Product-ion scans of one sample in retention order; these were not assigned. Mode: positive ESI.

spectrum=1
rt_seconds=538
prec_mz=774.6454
774.6484 ... 15
737.5144 ... 3
693.9916 ... 11
651.5618 ... 3
453.3765 ... 3
440.3656 ... 33
439.3636 ... 100
425.3483 ... 13
381.3080 ... 3
307.3096 ... 3
273.2179 ... 3
230.0900 ... 3
226.0674 ... 3
184.0666 ... 8

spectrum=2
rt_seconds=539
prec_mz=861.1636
861.1578 ... 82
859.1744 ... 100
858.7900 ... 18
857.6226 ... 22
811.4952 ... 17
690.5538 ... 21
689.5416 ... 16
575.5113 ... 18
567.4314 ... 16
377.3136 ... 19
310.2833 ... 14
283.1665 ... 17
253.1167 ... 15
184.0742 ... 16

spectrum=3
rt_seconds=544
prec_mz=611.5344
360.0325 ... 15
359.0277 ... 26
356.0739 ... 31
355.0703 ... 100
351.3029 ... 19
339.2871 ... 16
337.2859 ... 39
312.3057 ... 11
303.0228 ... 15
299.0609 ... 21
285.0067 ... 30
266.9950 ... 21
225.0397 ... 23
221.0909 ... 13

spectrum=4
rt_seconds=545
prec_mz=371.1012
355.0608 ... 8
304.0241 ... 8
303.0182 ... 36
301.0595 ... 11
299.0600 ... 49
287.0027 ... 14
286.0109 ... 26
285.0088 ... 100
283.0308 ... 11
281.0536 ... 18
269.9745 ... 8
268.9778 ... 50
267.9964 ... 16
266.9985 ... 62

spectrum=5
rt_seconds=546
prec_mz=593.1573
400.9858 ... 25
356.0696 ... 21
355.0669 ... 86
344.9788 ... 19
300.0602 ... 25
299.0652 ... 54
286.0090 ... 20
285.0088 ... 100
281.0537 ... 20
268.9769 ... 22
267.9960 ... 19
267.0008 ... 52
239.0957 ... 44
221.0846 ... 23

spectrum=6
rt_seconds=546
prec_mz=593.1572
418.9962 ... 39
357.0732 ... 26
356.0706 ... 30
355.0711 ... 100
326.9605 ... 26
303.0203 ... 26
299.0602 ... 72
286.0081 ... 22
285.0106 ... 71
281.0509 ... 25
267.0042 ... 58
240.0928 ... 25
239.0935 ... 29
221.0834 ... 34

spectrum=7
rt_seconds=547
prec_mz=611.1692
371.1046 ... 22
359.0268 ... 18
357.0691 ... 34
356.0676 ... 36
355.0722 ... 100
341.0212 ... 12
299.0628 ... 33
287.0040 ... 13
285.0083 ... 44
281.0547 ... 15
268.9787 ... 13
266.9990 ... 33
225.0436 ... 24
223.0643 ... 29

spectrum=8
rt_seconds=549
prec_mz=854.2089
807.9980 ... 38
489.0570 ... 17
418.9955 ... 29
416.0384 ... 46
415.0384 ... 100
400.9821 ... 20
359.0280 ... 68
356.0704 ... 18
355.0693 ... 70
344.9786 ... 23
341.0187 ... 37
299.0597 ... 32
225.0455 ... 21
223.0634 ... 26

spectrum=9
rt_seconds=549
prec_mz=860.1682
860.1710 ... 100
418.0491 ... 7
417.0362 ... 8
415.0444 ... 7
363.0212 ... 5
362.0281 ... 5
361.0290 ... 6
359.0303 ... 5
357.0481 ... 6
356.0674 ... 5
355.0693 ... 6
299.0616 ... 5
266.9995 ... 7
223.0659 ... 5

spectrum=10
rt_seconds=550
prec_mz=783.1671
783.1641 ... 88
781.6381 ... 8
780.6525 ... 8
726.5380 ... 9
725.5423 ... 19
652.5661 ... 11
597.4894 ... 8
357.0710 ... 11
356.0734 ... 8
355.0885 ... 9
327.2108 ... 7
226.0466 ... 7
185.0740 ... 17
184.0728 ... 100

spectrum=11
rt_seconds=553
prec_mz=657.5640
655.6134 ... 17
655.5568 ... 50
403.3141 ... 100
399.3198 ... 23
385.3086 ... 84
368.2809 ... 21
367.3029 ... 39
364.2863 ... 19
354.3000 ... 25
353.3115 ... 31
351.2734 ... 17
350.2680 ... 17
349.3015 ... 33
340.3032 ... 18

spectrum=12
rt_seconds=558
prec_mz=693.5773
693.5759 ... 58
551.5021 ... 34
550.4909 ... 86
549.4852 ... 100
523.4709 ... 18
429.3328 ... 39
413.3286 ... 13
412.3213 ... 13
411.3192 ... 47
398.3494 ... 13
397.3389 ... 15
393.3111 ... 31
375.3021 ... 20
239.2402 ... 12

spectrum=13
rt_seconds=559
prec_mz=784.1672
784.1660 ... 100
782.6365 ... 10
781.6639 ... 7
563.5057 ... 7
453.3876 ... 9
431.0877 ... 17
361.0286 ... 8
359.0352 ... 9
357.0701 ... 23
356.0674 ... 18
355.0679 ... 18
299.0609 ... 11
225.0693 ... 8
184.0738 ... 31

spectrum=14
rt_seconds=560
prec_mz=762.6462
762.6488 ... 24
759.5791 ... 14
725.5469 ... 24
461.1591 ... 18
453.3807 ... 21
440.3929 ... 11
440.3639 ... 22
439.3634 ... 99
427.3710 ... 29
426.3507 ... 20
425.3495 ... 100
413.3514 ... 22
355.0745 ... 15
184.0741 ... 40

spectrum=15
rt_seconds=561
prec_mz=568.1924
356.0719 ... 29
355.0683 ... 36
341.0188 ... 11
310.3044 ... 14
300.0597 ... 14
299.0626 ... 100
285.0084 ... 53
282.0541 ... 11
281.0502 ... 22
238.0810 ... 20
237.0790 ... 49
227.0208 ... 13
225.0404 ... 16
224.0640 ... 20

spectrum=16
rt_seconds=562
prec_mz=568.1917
356.0706 ... 23
355.0671 ... 73
310.3051 ... 32
301.0577 ... 27
300.0677 ... 24
299.0592 ... 93
285.0167 ... 17
282.2716 ... 28
282.0495 ... 18
281.0500 ... 24
238.0856 ... 16
237.0800 ... 100
225.0421 ... 69
223.0649 ... 55

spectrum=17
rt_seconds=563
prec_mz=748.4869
748.4874 ... 100
746.6251 ... 10
745.5620 ... 8
728.6086 ... 8
709.4752 ... 9
611.4992 ... 20
589.5306 ... 9
564.5201 ... 10
441.3908 ... 10
425.3453 ... 8
414.3603 ... 12
413.3462 ... 30
185.0743 ... 11
184.0716 ... 24

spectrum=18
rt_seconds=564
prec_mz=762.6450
762.6381 ... 30
454.3941 ... 7
453.3888 ... 18
440.3720 ... 18
439.3662 ... 89
428.3624 ... 10
427.3546 ... 16
426.3477 ... 24
425.3497 ... 100
413.3541 ... 15
397.3813 ... 10
253.1969 ... 8
185.0771 ... 12
184.0725 ... 42

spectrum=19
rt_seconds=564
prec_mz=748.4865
748.4937 ... 100
746.6494 ... 16
629.5093 ... 9
611.4966 ... 13
589.5239 ... 10
575.4919 ... 12
563.5133 ... 12
492.2530 ... 10
427.2174 ... 13
414.3526 ... 21
413.3515 ... 39
291.2076 ... 9
216.0579 ... 8
184.0762 ... 26

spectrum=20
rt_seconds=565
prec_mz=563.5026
561.4701 ... 15
413.2586 ... 9
327.3489 ... 10
311.3190 ... 20
310.3109 ... 100
309.3238 ... 16
300.3189 ... 11
299.3093 ... 29
283.2865 ... 14
282.2806 ... 80
281.2942 ... 24
276.1386 ... 10
242.1857 ... 11
189.1614 ... 10

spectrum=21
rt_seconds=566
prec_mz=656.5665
656.5624 ... 61
417.3396 ... 48
403.3259 ... 41
399.3210 ... 41
385.3110 ... 65
371.3143 ... 55
370.3156 ... 62
369.3116 ... 74
367.2986 ... 46
354.2925 ... 65
353.2889 ... 100
352.3018 ... 99
349.2893 ... 96
237.2226 ... 50

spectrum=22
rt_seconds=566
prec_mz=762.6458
762.6375 ... 28
726.5523 ... 14
725.5268 ... 12
454.3976 ... 15
453.3824 ... 19
440.3704 ... 19
439.3677 ... 65
427.3643 ... 35
426.3503 ... 26
425.3494 ... 100
413.3544 ... 15
398.3912 ... 12
299.0581 ... 15
184.0735 ... 23

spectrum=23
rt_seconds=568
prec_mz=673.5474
673.5403 ... 100
670.5870 ... 20
670.5201 ... 15
575.4980 ... 20
559.4689 ... 16
535.4922 ... 15
484.3657 ... 15
470.3877 ... 13
397.3439 ... 19
386.2995 ... 13
385.3457 ... 12
359.3054 ... 28
233.1079 ... 13
201.1644 ... 26

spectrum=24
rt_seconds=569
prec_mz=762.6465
762.6364 ... 48
760.6550 ... 15
758.5318 ... 14
727.5372 ... 15
453.3764 ... 30
440.3690 ... 22
439.3646 ... 100
428.3738 ... 15
427.3575 ... 43
426.3478 ... 28
425.3484 ... 74
418.9896 ... 12
367.2486 ... 13
184.0720 ... 64

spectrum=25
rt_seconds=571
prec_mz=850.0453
847.6336 ... 8
809.0030 ... 15
808.0042 ... 100
706.4962 ... 7
589.5162 ... 8
563.5021 ... 7
429.0885 ... 5
359.0267 ... 6
355.0667 ... 15
300.0674 ... 5
299.0623 ... 7
285.0188 ... 4
242.0177 ... 4
223.0684 ... 4

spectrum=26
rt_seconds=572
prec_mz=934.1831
934.1815 ... 100
931.7256 ... 18
551.0226 ... 10
503.1331 ... 10
492.0483 ... 16
489.0475 ... 12
431.0920 ... 18
419.9885 ... 11
418.9906 ... 15
417.0349 ... 17
416.0315 ... 17
415.0305 ... 19
357.0689 ... 14
355.0756 ... 16

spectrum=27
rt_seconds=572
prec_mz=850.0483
847.6466 ... 7
846.6293 ... 5
809.0030 ... 15
808.0032 ... 100
589.5088 ... 5
563.4985 ... 5
371.1020 ... 7
359.0340 ... 6
355.0708 ... 27
303.0248 ... 4
299.0631 ... 6
285.0122 ... 6
281.0572 ... 6
223.0626 ... 7

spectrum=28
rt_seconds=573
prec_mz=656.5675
654.5832 ... 26
417.3280 ... 23
404.3266 ... 27
403.3173 ... 32
399.3231 ... 21
385.3047 ... 33
371.3109 ... 26
370.3119 ... 26
368.2766 ... 36
354.3281 ... 20
353.3072 ... 64
352.3040 ... 100
349.3091 ... 23
334.2994 ... 19

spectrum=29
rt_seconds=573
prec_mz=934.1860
934.1819 ... 100
931.7093 ... 17
814.5478 ... 16
575.5023 ... 17
564.5104 ... 18
563.5096 ... 19
534.9614 ... 14
431.0884 ... 19
415.0378 ... 16
372.2867 ... 14
343.0130 ... 15
283.2562 ... 16
241.0957 ... 16
225.0591 ... 15

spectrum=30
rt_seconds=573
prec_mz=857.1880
857.1828 ... 100
854.6405 ... 23
563.5044 ... 38
432.0972 ... 16
419.9941 ... 19
371.0957 ... 26
356.0739 ... 47
355.0705 ... 37
342.0146 ... 17
341.0131 ... 22
286.0109 ... 15
282.0891 ... 16
247.1045 ... 18
208.0276 ... 18

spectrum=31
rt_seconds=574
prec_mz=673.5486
673.5448 ... 100
671.5803 ... 35
670.5731 ... 26
656.5259 ... 30
636.5209 ... 19
576.5014 ... 30
575.4993 ... 44
562.3387 ... 19
559.4810 ... 21
504.2066 ... 21
395.3246 ... 60
391.2968 ... 18
369.2823 ... 19
359.3119 ... 20

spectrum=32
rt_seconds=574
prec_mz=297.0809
285.0275 ... 13
284.0314 ... 34
283.0307 ... 100
282.0503 ... 13
281.0522 ... 40
269.0012 ... 9
267.9936 ... 12
266.9992 ... 52
266.0255 ... 7
265.0190 ... 41
249.9967 ... 6
229.0046 ... 8
227.0215 ... 7
225.0400 ... 12

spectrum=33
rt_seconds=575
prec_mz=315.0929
300.0593 ... 28
299.0597 ... 22
283.0306 ... 24
281.0530 ... 29
266.9980 ... 20
265.0164 ... 16
228.0196 ... 25
227.0459 ... 21
227.0199 ... 30
226.0424 ... 45
225.0427 ... 100
223.0623 ... 81
209.0085 ... 24
207.0365 ... 14

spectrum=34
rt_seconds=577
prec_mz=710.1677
710.1674 ... 34
708.1692 ... 100
707.1699 ... 95
566.5162 ... 6
565.5097 ... 26
564.5050 ... 8
523.4670 ... 8
358.0685 ... 3
357.0692 ... 3
301.0571 ... 3

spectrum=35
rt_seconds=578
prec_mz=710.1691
710.1722 ... 27
708.5940 ... 5
708.1703 ... 100
707.5920 ... 8
707.1679 ... 92
693.6559 ... 6
692.6637 ... 5
566.5172 ... 24
565.5084 ... 58
564.5049 ... 21
563.5008 ... 12
524.4729 ... 7
523.4727 ... 22
411.3185 ... 7

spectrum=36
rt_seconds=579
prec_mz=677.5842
677.5793 ... 14
417.3285 ... 11
411.3625 ... 19
403.3134 ... 53
395.3289 ... 16
386.2828 ... 14
385.3046 ... 100
377.3185 ... 18
368.2780 ... 57
367.2917 ... 40
359.3036 ... 15
349.2867 ... 53
339.3044 ... 19
252.2369 ... 11

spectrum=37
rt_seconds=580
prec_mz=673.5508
673.5500 ... 100
653.5590 ... 18
640.6090 ... 14
576.5090 ... 19
575.4990 ... 40
561.4850 ... 19
535.4668 ... 19
414.3372 ... 15
397.3433 ... 18
395.3246 ... 19
386.3087 ... 16
340.3070 ... 28
225.0477 ... 16
205.1948 ... 19

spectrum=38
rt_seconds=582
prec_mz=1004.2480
563.0726 ... 15
489.0564 ... 22
475.0103 ... 23
419.0034 ... 15
417.0349 ... 14
415.0298 ... 19
400.9862 ... 21
371.1043 ... 20
359.0285 ... 21
357.0654 ... 19
356.0695 ... 21
355.0711 ... 38
309.2787 ... 100
299.0612 ... 31

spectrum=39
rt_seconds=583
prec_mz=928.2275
924.0152 ... 36
489.0524 ... 22
475.0035 ... 18
416.0392 ... 28
415.0367 ... 100
371.1008 ... 32
360.0299 ... 36
359.0292 ... 83
358.0524 ... 23
357.0523 ... 68
356.0684 ... 21
355.0699 ... 83
341.0174 ... 29
299.0620 ... 33

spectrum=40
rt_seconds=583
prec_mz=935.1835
935.1812 ... 81
933.1796 ... 100
932.6702 ... 10
536.4670 ... 7
432.0939 ... 6
417.0339 ... 8
415.0310 ... 9
403.9876 ... 8
359.0369 ... 7
357.0495 ... 9
355.0691 ... 7
309.2801 ... 26
284.2690 ... 15
283.2629 ... 46

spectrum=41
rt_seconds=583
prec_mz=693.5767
691.6917 ... 13
677.4691 ... 13
576.5112 ... 13
575.4958 ... 27
551.4999 ... 29
550.4891 ... 40
549.4901 ... 52
524.4720 ... 25
523.4744 ... 100
417.3345 ... 30
411.3236 ... 43
393.3095 ... 22
375.3062 ... 17
299.2598 ... 28

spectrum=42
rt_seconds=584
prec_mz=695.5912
693.5942 ... 14
693.5336 ... 13
597.4820 ... 11
551.4993 ... 15
525.4797 ... 13
524.4757 ... 26
523.4725 ... 100
430.3338 ... 13
429.3294 ... 17
411.3234 ... 19
399.3187 ... 12
394.2905 ... 11
299.2581 ... 11
212.2140 ... 11

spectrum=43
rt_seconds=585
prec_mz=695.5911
695.5958 ... 42
693.5723 ... 50
677.4587 ... 26
575.4984 ... 21
551.5175 ... 22
551.3298 ... 27
524.4783 ... 65
523.4761 ... 100
429.3320 ... 27
417.3395 ... 21
411.3237 ... 49
399.3255 ... 22
299.2538 ... 34
239.2463 ... 24

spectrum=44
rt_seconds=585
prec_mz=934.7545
934.7545 ... 20
933.1794 ... 15
932.7017 ... 21
636.4527 ... 11
589.5203 ... 16
536.4672 ... 13
535.4733 ... 15
415.0315 ... 14
400.1951 ... 12
355.0940 ... 11
310.2815 ... 22
309.2741 ... 89
284.2659 ... 31
283.2650 ... 100

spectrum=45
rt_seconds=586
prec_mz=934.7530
934.7543 ... 21
933.2007 ... 11
932.6967 ... 10
653.5349 ... 9
563.4950 ... 12
535.4673 ... 15
489.0495 ... 9
344.9934 ... 8
311.2885 ... 9
310.2862 ... 30
309.2770 ... 100
284.2672 ... 24
283.2633 ... 88
214.1528 ... 9

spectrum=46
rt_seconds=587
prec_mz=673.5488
673.5453 ... 100
671.5535 ... 12
576.5024 ... 24
575.5288 ... 21
575.4970 ... 11
561.4845 ... 24
559.4644 ... 19
493.3857 ... 13
422.0381 ... 10
397.3759 ... 10
397.3447 ... 18
395.3269 ... 21
392.2878 ... 11
245.2331 ... 10

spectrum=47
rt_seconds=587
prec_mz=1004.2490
564.0767 ... 24
563.0734 ... 26
490.0587 ... 22
489.0533 ... 53
417.0379 ... 26
415.0321 ... 26
359.0269 ... 36
357.0441 ... 19
356.0855 ... 20
355.0677 ... 58
310.2792 ... 32
309.2780 ... 100
299.0634 ... 34
223.0630 ... 26

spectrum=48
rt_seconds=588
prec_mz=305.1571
305.1575 ... 100
303.2563 ... 14
290.0948 ... 13
257.9037 ... 12
256.1084 ... 10
219.1304 ... 10
217.9111 ... 11

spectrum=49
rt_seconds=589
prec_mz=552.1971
550.6247 ... 15
359.0300 ... 23
356.0680 ... 22
355.0708 ... 54
341.0154 ... 13
303.0205 ... 9
300.0609 ... 20
299.0620 ... 100
285.0079 ... 57
281.0532 ... 26
266.9966 ... 10
226.0431 ... 9
225.0444 ... 42
223.0630 ... 49

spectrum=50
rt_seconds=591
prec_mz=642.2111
359.0282 ... 26
357.0690 ... 14
356.0710 ... 31
355.0701 ... 100
341.0176 ... 18
300.0625 ... 15
299.0620 ... 57
285.0089 ... 26
281.0531 ... 15
266.9991 ... 16
238.0802 ... 12
237.0800 ... 73
225.0421 ... 28
223.0628 ... 14

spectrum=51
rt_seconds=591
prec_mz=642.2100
359.0283 ... 35
357.0692 ... 17
356.0707 ... 32
355.0695 ... 100
341.0193 ... 14
300.0618 ... 14
299.0621 ... 52
285.0106 ... 39
281.0513 ... 16
266.9992 ... 17
238.0808 ... 13
237.0796 ... 84
225.0424 ... 17
223.0645 ... 16

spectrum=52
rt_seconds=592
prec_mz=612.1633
357.0688 ... 20
356.0672 ... 27
355.0701 ... 94
301.0579 ... 19
300.0639 ... 31
299.0617 ... 100
285.0089 ... 40
283.0403 ... 12
281.0516 ... 42
266.9974 ... 18
226.0477 ... 17
225.0426 ... 43
224.0608 ... 16
223.0638 ... 53

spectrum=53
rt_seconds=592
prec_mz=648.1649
648.1633 ... 27
549.4887 ... 25
397.3458 ... 36
387.3178 ... 23
369.3096 ... 82
358.0662 ... 22
357.0682 ... 25
352.2834 ... 50
351.2999 ... 100
333.2877 ... 26
300.0646 ... 15
287.0076 ... 14
239.0809 ... 15
237.2208 ... 19

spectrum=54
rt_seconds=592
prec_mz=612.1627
373.0819 ... 15
356.0687 ... 47
355.0725 ... 100
300.0569 ... 38
299.0620 ... 99
287.0050 ... 17
285.0057 ... 33
282.0551 ... 14
281.0478 ... 24
267.0010 ... 29
227.0193 ... 14
225.0436 ... 86
224.0633 ... 23
223.0641 ... 27

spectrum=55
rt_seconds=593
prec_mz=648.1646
549.4846 ... 11
535.4660 ... 8
397.3409 ... 35
387.3235 ... 33
369.3108 ... 100
356.0678 ... 9
355.0648 ... 8
352.2910 ... 31
351.3012 ... 99
333.2909 ... 20
301.0733 ... 9
238.2269 ... 9
237.2197 ... 15
237.0759 ... 12

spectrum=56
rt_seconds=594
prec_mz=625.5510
625.5523 ... 9
608.5412 ... 7
387.3216 ... 19
372.3306 ... 7
371.3271 ... 30
370.3220 ... 24
369.3130 ... 66
353.2858 ... 15
352.2872 ... 64
351.3021 ... 100
334.2958 ... 9
333.2918 ... 32
305.2936 ... 9
237.2211 ... 13

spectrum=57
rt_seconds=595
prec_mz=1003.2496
563.0713 ... 31
489.0568 ... 75
475.0046 ... 34
429.0938 ... 41
418.9962 ... 32
416.0369 ... 32
415.0377 ... 100
371.1014 ... 33
359.0324 ... 62
357.0607 ... 28
356.0686 ... 40
355.0704 ... 91
309.2829 ... 28
299.0613 ... 25

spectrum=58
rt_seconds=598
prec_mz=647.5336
647.5267 ... 71
644.5471 ... 13
644.5135 ... 12
549.4835 ... 44
533.4537 ... 36
397.3440 ... 27
387.3207 ... 32
370.2922 ... 12
369.3095 ... 68
352.2867 ... 21
351.3013 ... 100
333.2964 ... 17
309.2841 ... 17
237.2220 ... 40

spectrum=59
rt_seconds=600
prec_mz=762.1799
725.5361 ... 83
489.0553 ... 83
475.0029 ... 42
439.3629 ... 97
425.3578 ... 71
418.9921 ... 100
400.9818 ... 89
355.0692 ... 53
300.0608 ... 41
299.0641 ... 66
281.0528 ... 41
225.0406 ... 38
223.0664 ... 59
184.0729 ... 68

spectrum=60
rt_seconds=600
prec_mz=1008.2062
1008.1988 ... 100
491.0522 ... 19
490.0511 ... 14
489.0625 ... 17
431.0946 ... 17
416.0340 ... 19
415.0389 ... 18
373.0929 ... 21
359.0284 ... 25
357.0611 ... 24
356.0701 ... 17
355.0689 ... 24
309.2784 ... 31
299.0629 ... 27

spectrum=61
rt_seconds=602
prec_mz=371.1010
305.0238 ... 6
303.0179 ... 31
300.0611 ... 6
299.0624 ... 82
287.0056 ... 11
286.0115 ... 15
285.0103 ... 100
283.0298 ... 13
281.0500 ... 11
269.9828 ... 8
268.9787 ... 31
267.9975 ... 20
266.9996 ... 31
250.9644 ... 8

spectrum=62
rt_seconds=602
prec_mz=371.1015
303.0171 ... 18
299.0641 ... 48
286.9990 ... 15
286.0123 ... 41
285.0114 ... 100
283.0559 ... 21
283.0317 ... 17
282.0488 ... 14
272.9339 ... 16
269.9824 ... 19
268.9808 ... 81
267.9962 ... 31
266.9966 ... 67
250.9688 ... 30

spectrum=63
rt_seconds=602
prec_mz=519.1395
363.9891 ... 9
362.9931 ... 9
345.9770 ... 11
344.9753 ... 26
328.9619 ... 10
301.0649 ... 21
300.0653 ... 25
299.0640 ... 100
286.0257 ... 8
283.0298 ... 16
282.0539 ... 11
281.0502 ... 67
240.0970 ... 11
239.0988 ... 11

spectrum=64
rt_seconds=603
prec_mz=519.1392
415.0379 ... 10
399.0055 ... 11
360.0298 ... 9
345.9730 ... 13
344.9796 ... 25
326.9704 ... 10
301.0605 ... 9
300.0632 ... 25
299.0601 ... 100
283.0509 ... 13
281.0492 ... 24
226.0417 ... 19
225.0398 ... 21
223.0647 ... 23

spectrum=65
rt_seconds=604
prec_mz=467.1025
467.1017 ... 100
426.3779 ... 7
363.0283 ... 9
362.0237 ... 31
361.0297 ... 21
343.9998 ... 13
328.9781 ... 18
326.9884 ... 11
325.9835 ... 7
318.2544 ... 6
299.0667 ... 7
286.0136 ... 7
283.0493 ... 6
226.0398 ... 11

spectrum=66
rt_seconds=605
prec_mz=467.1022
467.1031 ... 100
363.0294 ... 6
362.0225 ... 8
361.0253 ... 18
360.0367 ... 6
343.0112 ... 10
300.0613 ... 6
287.1683 ... 4
283.0472 ... 6
241.0891 ... 4
227.0417 ... 10
226.0392 ... 6
223.0635 ... 4
177.1279 ... 5

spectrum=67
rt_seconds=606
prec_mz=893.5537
893.5554 ... 21
616.2611 ... 9
615.2564 ... 25
614.2549 ... 4
583.2303 ... 4
570.2681 ... 3
541.2467 ... 7
540.2447 ... 36
539.2404 ... 100
538.2303 ... 4
309.2776 ... 4
283.2650 ... 4

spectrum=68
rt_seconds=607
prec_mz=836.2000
807.9922 ... 48
564.0686 ... 24
475.0032 ... 40
429.0824 ... 28
419.0021 ... 31
417.0371 ... 45
416.0422 ... 32
415.0439 ... 71
371.1034 ... 29
357.0680 ... 36
355.0688 ... 100
299.0635 ... 54
267.0132 ... 23
225.0428 ... 36

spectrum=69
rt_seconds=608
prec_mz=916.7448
916.7483 ... 4
831.5713 ... 4
830.5861 ... 5
640.2833 ... 14
639.2778 ... 25
638.2866 ... 7
622.2770 ... 4
553.2679 ... 3
552.2701 ... 26
551.2623 ... 54
353.3019 ... 7
311.2811 ... 5
310.2791 ... 29
309.2788 ... 100

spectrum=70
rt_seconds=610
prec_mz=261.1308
261.1321 ... 100
259.1160 ... 14
246.1110 ... 6
228.8952 ... 10
203.1482 ... 5

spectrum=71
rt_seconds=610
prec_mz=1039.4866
1022.7574 ... 3
874.5839 ... 6
873.5820 ... 28
872.5813 ... 73
871.5759 ... 100
870.6001 ... 5
596.3195 ... 3
594.2786 ... 16
593.2729 ... 18
592.2704 ... 12
534.2551 ... 4
533.2496 ... 5
355.0808 ... 3

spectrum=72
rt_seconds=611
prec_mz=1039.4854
873.5765 ... 12
872.8405 ... 3
872.5746 ... 48
871.5710 ... 100
594.2708 ... 5
593.2772 ... 12

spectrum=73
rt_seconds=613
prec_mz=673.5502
673.5518 ... 73
671.5469 ... 17
656.5348 ... 17
576.5072 ... 42
575.4971 ... 100
574.4854 ... 15
573.4841 ... 17
572.4801 ... 15
561.4996 ... 15
559.4638 ... 46
409.1864 ... 16
397.3549 ... 15
313.2780 ... 15
237.2239 ... 35

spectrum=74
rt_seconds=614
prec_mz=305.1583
305.1570 ... 100
288.2295 ... 4
287.0929 ... 13
232.8577 ... 11
226.1318 ... 11
221.1717 ... 24
219.0770 ... 8
212.2363 ... 8
202.8569 ... 8

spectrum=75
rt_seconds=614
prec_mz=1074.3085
489.0535 ... 16
431.0859 ... 17
430.0894 ... 32
429.0894 ... 68
371.1004 ... 43
359.0266 ... 27
357.0702 ... 22
356.0701 ... 39
355.0702 ... 100
341.0199 ... 19
299.0590 ... 38
285.0159 ... 17
281.0518 ... 17
223.0611 ... 17

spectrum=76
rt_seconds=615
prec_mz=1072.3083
430.0906 ... 19
429.0924 ... 49
417.0298 ... 14
415.0324 ... 20
372.1022 ... 25
371.1043 ... 40
357.0678 ... 19
356.0681 ... 52
355.0698 ... 100
341.0215 ... 22
300.0637 ... 16
299.0591 ... 44
285.0127 ... 22
223.0641 ... 25

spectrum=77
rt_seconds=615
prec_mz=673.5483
673.5507 ... 100
670.6059 ... 14
656.5520 ... 18
576.5057 ... 30
575.5053 ... 94
572.4683 ... 12
559.4602 ... 18
550.4799 ... 15
535.4777 ... 11
395.3322 ... 17
377.3212 ... 13
349.2936 ... 13
337.2942 ... 13
222.1898 ... 11

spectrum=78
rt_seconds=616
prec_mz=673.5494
673.5487 ... 100
670.5853 ... 12
656.5222 ... 12
576.5112 ... 33
575.5012 ... 68
562.4926 ... 11
559.4747 ... 21
535.4644 ... 9
357.0673 ... 11
355.0637 ... 13
313.2732 ... 12
311.2584 ... 9
300.0661 ... 10
241.2059 ... 9

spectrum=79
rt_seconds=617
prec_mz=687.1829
429.0880 ... 16
360.0322 ... 10
359.0276 ... 21
358.0717 ... 11
357.0722 ... 25
356.0697 ... 27
355.0710 ... 100
300.0651 ... 28
299.0627 ... 87
285.0096 ... 16
281.0515 ... 23
225.0445 ... 45
224.0634 ... 10
223.0645 ... 50

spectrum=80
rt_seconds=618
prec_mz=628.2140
369.3085 ... 31
359.0268 ... 34
357.0697 ... 16
356.0696 ... 31
355.0707 ... 100
352.2860 ... 18
351.3007 ... 22
300.0629 ... 15
299.0621 ... 71
285.0106 ... 54
281.0506 ... 23
266.9998 ... 17
225.0443 ... 43
223.0649 ... 33

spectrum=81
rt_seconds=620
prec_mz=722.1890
722.1825 ... 76
578.5204 ... 91
577.5159 ... 100
535.4722 ... 32
360.0278 ... 61
358.0669 ... 34
357.0686 ... 45
356.0689 ... 51
355.0736 ... 33
343.0197 ... 36
239.0757 ... 34
237.0803 ... 54
227.0428 ... 35
195.0020 ... 30

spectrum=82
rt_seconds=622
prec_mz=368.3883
368.3924 ... 100
366.3690 ... 4
330.3445 ... 5
324.3169 ... 4
299.3121 ... 3
284.2967 ... 15
277.1443 ... 5
224.1235 ... 5
199.9715 ... 7
193.1172 ... 2
184.2013 ... 5
177.1584 ... 6
166.9908 ... 5

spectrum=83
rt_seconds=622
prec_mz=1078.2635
490.0566 ... 30
489.0596 ... 40
445.1189 ... 27
431.0736 ... 35
429.0886 ... 38
417.0368 ... 29
416.0371 ... 62
415.0416 ... 100
371.0998 ... 48
359.0296 ... 60
357.0596 ... 55
356.0727 ... 32
355.0705 ... 83
299.0645 ... 27

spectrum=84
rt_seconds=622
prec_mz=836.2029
808.0005 ... 39
603.5228 ... 36
489.0584 ... 32
475.9950 ... 21
429.0833 ... 27
416.0402 ... 36
360.0279 ... 31
359.0343 ... 23
355.0706 ... 100
341.0159 ... 24
303.0191 ... 21
299.0587 ... 34
281.0618 ... 21
223.0673 ... 31

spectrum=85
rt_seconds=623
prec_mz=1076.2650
490.0507 ... 21
489.0583 ... 68
431.0696 ... 22
430.0880 ... 23
429.0884 ... 41
416.0378 ... 39
415.0381 ... 100
371.1009 ... 48
359.0291 ... 46
357.0588 ... 25
356.0699 ... 22
355.0703 ... 98
299.0619 ... 35
223.0630 ... 22

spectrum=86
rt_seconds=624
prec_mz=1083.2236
1083.2233 ... 100
1081.2201 ... 78
566.0681 ... 10
565.0768 ... 16
490.0599 ... 10
418.0391 ... 10
403.9846 ... 8
371.1039 ... 17
359.0194 ... 8
356.0748 ... 13
355.0707 ... 10
301.0596 ... 9
300.0824 ... 12
299.0645 ... 11

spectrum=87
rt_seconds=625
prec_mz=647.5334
647.5374 ... 100
631.5047 ... 25
550.4772 ... 15
549.4863 ... 61
533.4418 ... 30
397.3412 ... 24
387.3185 ... 28
378.2995 ... 18
369.3091 ... 88
365.1737 ... 17
352.2839 ... 47
351.3000 ... 55
333.2976 ... 15
237.2194 ... 32

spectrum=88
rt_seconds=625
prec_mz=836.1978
834.6410 ... 32
564.0887 ... 35
490.0556 ... 35
489.0574 ... 54
476.0052 ... 31
474.9983 ... 90
418.9974 ... 45
401.9955 ... 38
356.0704 ... 79
355.0716 ... 100
344.9709 ... 31
299.0678 ... 48
225.0476 ... 41
223.0644 ... 62

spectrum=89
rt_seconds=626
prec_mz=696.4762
599.5049 ... 30
598.4809 ... 34
597.4851 ... 83
576.5112 ... 55
575.5014 ... 70
524.4733 ... 45
523.4727 ... 100
509.4548 ... 29
413.2706 ... 18
399.3188 ... 19
385.2997 ... 19
321.2803 ... 18
299.2639 ... 21
282.2759 ... 27

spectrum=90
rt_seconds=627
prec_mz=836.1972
489.0569 ... 43
476.0054 ... 37
475.0045 ... 91
418.9976 ... 39
416.0375 ... 40
415.0408 ... 50
401.9872 ... 72
400.9968 ... 50
373.0795 ... 41
359.0261 ... 72
356.0695 ... 95
355.0724 ... 100
299.0597 ... 55
239.1060 ... 47

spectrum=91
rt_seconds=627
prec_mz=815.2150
415.0339 ... 21
360.0285 ... 13
359.0295 ... 36
357.0676 ... 24
356.0689 ... 36
355.0706 ... 100
299.0621 ... 73
285.0090 ... 38
281.0510 ... 27
266.9972 ... 16
240.0939 ... 16
239.0949 ... 47
225.0430 ... 21
221.0816 ... 15

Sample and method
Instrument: maXis
Run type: blank
Method: C18 reversed phase, ESI, maXis Q-TOF
Data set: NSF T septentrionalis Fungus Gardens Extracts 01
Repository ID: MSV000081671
